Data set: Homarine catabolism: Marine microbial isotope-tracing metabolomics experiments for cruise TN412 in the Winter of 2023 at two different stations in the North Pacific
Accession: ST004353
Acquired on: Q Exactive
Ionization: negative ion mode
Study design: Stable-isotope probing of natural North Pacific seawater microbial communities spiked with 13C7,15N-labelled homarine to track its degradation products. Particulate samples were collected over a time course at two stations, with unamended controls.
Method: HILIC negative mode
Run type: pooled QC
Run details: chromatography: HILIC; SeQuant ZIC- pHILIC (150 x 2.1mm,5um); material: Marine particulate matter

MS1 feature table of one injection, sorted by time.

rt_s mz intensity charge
1438 330.890 5.5e4 -
1439 283.630 3.8e4 -
1440 157.086 3.4e4 -
1441 223.083 4.9e4 -
1441 303.903 4.0e4 -
1442 344.878 9.4e4 -
1443 181.072 9.4e4 -
1443 434.844 7.9e4 -
1443 142.061 7.4e4 -
1443 141.066 6.3e4 -
1443 153.041 6.1e4 -
1443 84.044 5.5e4 -
1443 230.068 5.0e4 -
1443 165.066 4.9e4 -
1443 157.061 4.8e4 -
1443 185.046 4.7e4 -
1443 143.036 4.6e4 -
1443 127.039 4.4e4 -
1443 146.024 4.2e4 -
1443 132.029 3.3e4 -
1444 180.077 1.1e5 -
1444 164.082 5.4e4 -
1444 126.066 5.2e4 -
1444 176.082 5.1e4 -
1444 130.014 4.5e4 -
1444 109.014 3.9e4 -
1444 100.998 3.7e4 -
1445 147.030 1.3e5 -
1445 306.922 8.5e4 -
1445 168.077 7.9e4 -
1445 394.851 7.3e4 -
1445 144.029 6.0e4 -
1445 164.057 5.8e4 -
1445 119.035 5.3e4 -
1445 78.958 4.8e4 -
1445 240.950 4.4e4 -
1446 291.895 1.1e5 -
1446 386.881 9.2e4 -
1446 219.052 4.2e4 -
1446 356.884 4.0e4 -
1447 438.866 8.0e4 -
1447 500.816 4.7e4 -
1447 117.045 4.6e4 -
1448 417.856 9.2e4 -
1448 366.885 8.2e4 -
1448 144.019 6.4e4 -
1448 206.068 6.0e4 -
1448 450.842 5.7e4 -
1448 103.029 3.7e4 -
1449 364.874 1.2e5 -
1449 206.057 6.6e4 -
1449 198.078 5.1e4 -
1449 61.010 4.9e4 -
1449 122.071 4.7e4 -
1449 203.093 4.7e4 -
1449 212.877 4.2e4 -
1449 103.003 3.8e4 -
1450 505.835 1.1e5 -
1450 397.860 9.4e4 -
1450 591.803 8.4e4 -
1450 439.863 7.6e4 -
1450 93.045 7.3e4 -
1450 94.913 4.8e4 -
1451 219.088 9.2e4 -
1452 485.839 8.4e4 -
1452 142.025 5.3e4 -
1452 178.073 5.3e4 -
1453 101.035 1.5e5 -
1453 115.029 6.1e4 -
1453 82.960 5.6e4 -
1454 61.003 1.6e5 -
1454 165.041 1.5e5 -
1454 89.023 1.0e5 -
1454 174.067 1.0e5 -
1454 200.057 8.6e4 -
1454 172.051 7.4e4 -
1454 169.061 7.0e4 -
1454 83.000 6.6e4 -
1454 138.038 5.8e4 -
1454 171.040 5.5e4 -
1454 226.906 5.3e4 -
1454 80.024 5.1e4 -
1455 124.014 1.3e5 -
1455 115.050 1.1e5 -
1455 88.039 6.7e4 -
1455 198.052 6.4e4 -
1455 114.030 6.2e4 -
1455 188.046 6.0e4 -
1455 109.023 5.6e4 -
1456 202.073 1.6e5 -
1456 134.985 1.5e5 -
1456 122.024 1.4e5 -
1456 96.056 1.3e5 -
1456 189.041 1.2e5 -
1456 112.998 1.1e5 -
1456 262.908 1.1e5 -
1456 190.073 1.0e5 -
1456 94.040 9.5e4 -
1456 154.025 9.4e4 -
1456 93.028 8.1e4 -
1456 157.011 7.2e4 -
1456 61.988 7.1e4 -
1456 538.821 6.7e4 -
1456 151.014 6.0e4 -
1456 609.791 5.1e4 -
1456 212.132 5.0e4 -
1457 162.030 1.4e5 -
1457 88.003 1.4e5 -
1457 102.055 8.7e4 -
1457 244.084 5.9e4 -
1458 153.030 1.9e5 -
1458 190.062 1.2e5 -
1458 159.030 1.2e5 -
1458 80.916 9.9e4 -
1458 61.017 9.1e4 -
1458 135.038 8.7e4 -
1458 230.068 7.8e4 -
1458 210.059 2.0e5 -
1458 104.024 1.8e5 -
1458 117.020 1.4e5 -
1458 132.019 1.4e5 -
1458 218.068 9.3e4 -
1458 83.032 7.6e4 -
1459 87.019 1.6e5 -
1459 137.054 1.2e5 -
1459 146.071 1.2e5 -
1459 90.019 8.9e4 -
1459 61.036 8.9e4 -
1461 328.879 1.9e5 -
1461 101.035 1.8e5 -
1461 306.922 1.8e5 -
1461 139.014 1.6e5 -
1461 333.899 1.5e5 -
1462 177.041 1.9e5 -
1462 123.030 1.5e5 -
1462 222.915 1.4e5 -
1462 167.046 1.4e5 -
1462 123.038 1.4e5 -
1462 134.071 1.1e5 -
1463 79.029 1.8e5 -
1463 188.057 1.3e5 -
1463 201.078 1.2e5 -
1465 291.895 2.0e5 -
1465 180.041 1.7e5 -
1465 194.057 1.5e5 -
1465 149.054 1.4e5 -
1466 205.073 2.1e5 -
1466 332.901 2.1e5 -
1466 89.013 2.0e5 -
1466 141.000 1.7e5 -
1466 478.858 1.4e5 -
1466 136.014 1.3e5 -
1467 168.961 1.8e5 -
1468 112.003 2.1e5 -
1468 655.791 1.8e5 -
1469 102.019 2.1e5 -
1469 177.077 2.1e5 -
1470 366.884 1.9e5 -
1471 419.867 1.7e5 -
1476 210.059 2.1e5 -
1483 255.233 2.0e5 -
1483 124.022 1.9e5 -
1488 376.907 2.1e5 -
